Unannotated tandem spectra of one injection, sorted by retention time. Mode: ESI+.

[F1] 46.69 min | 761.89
171.1380 44
175.1331 41
184.0734 41
227.2005 100
228.2040 19
233.1747 18
252.2685 30
270.2791 19
285.0091 16
299.0612 33
307.2633 25
309.2786 52
338.3415 17
355.0693 17
359.0280 24
391.3357 27
410.2696 21
424.3566 33

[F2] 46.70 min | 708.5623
59.0500 12
199.1693 13
227.2006 100
228.2040 17
255.2316 13

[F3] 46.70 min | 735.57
157.1224 5
171.1380 68
172.1413 8
175.1329 13
199.1692 9
227.2005 98
228.2039 16
233.1745 5
255.2318 10
283.2630 100
284.2664 20
307.2631 6
314.2689 6
328.2845 27
329.2880 5
338.3419 3
410.2726 4

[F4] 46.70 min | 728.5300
157.1225 4
167.0339 100
168.0372 9
175.1330 8
227.2010 9
233.1744 4
301.2885 12
307.2624 4
319.2978 18
320.3035 8
336.3267 14
376.3180 3
393.2970 19
409.2732 4
410.2709 8

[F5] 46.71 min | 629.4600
133.0861 3
157.1224 7
175.1330 16
223.0636 5
225.0428 4
227.2006 100
228.2039 18
233.1748 6
285.0096 11
299.0615 7
355.0698 12
356.0702 5
359.0281 5

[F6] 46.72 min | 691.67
199.1694 15
227.2006 100
228.2040 16
255.2318 18
256.2351 3

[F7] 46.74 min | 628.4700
149.0234 3
157.1224 6
175.1330 14
223.0637 4
225.0427 3
227.2005 100
228.2039 15
233.1748 5
285.0092 9
299.0617 6
355.0697 11
356.0708 4
359.0276 5
408.2548 3

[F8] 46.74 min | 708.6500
199.1693 21
200.1730 3
227.2005 100
228.2038 15
255.2316 24
256.2351 5

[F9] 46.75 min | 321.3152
55.0551 36
57.0707 46
67.0551 36
69.0707 95
71.0865 31
81.0705 91
83.0862 94
95.0862 100
97.1017 100
109.1016 73
111.1172 40
121.1015 37
123.1169 27
135.1168 31
208.8829 43
226.8933 55
253.8811 60
321.3152 25

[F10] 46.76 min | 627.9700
157.1225 6
175.1331 11
223.0638 4
227.2005 100
228.2041 15
233.1748 4
285.0094 9
299.0615 6
355.0698 12
356.0707 4
359.0289 5

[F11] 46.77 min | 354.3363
57.0707 50
69.0707 84
71.0863 46
81.0705 52
83.0862 100
85.1018 30
95.0861 62
97.0654 23
97.1017 96
100.0762 29
109.1016 41
111.0808 23
111.1172 44
114.0916 30
121.1015 38
123.1171 20
135.1170 45
149.1326 28

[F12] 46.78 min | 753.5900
171.1379 71
172.1412 9
175.1331 4
199.1694 4
227.2003 43
228.2037 8
255.2320 5
283.2628 100
284.2661 23
301.1404 4
413.2661 11
414.2687 10
418.3311 6

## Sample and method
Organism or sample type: Theonella swinhoei
Mass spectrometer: Q Exactive
Preparation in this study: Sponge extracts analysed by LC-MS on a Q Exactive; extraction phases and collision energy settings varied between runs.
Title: Theonella swinhoei (white chemotype)
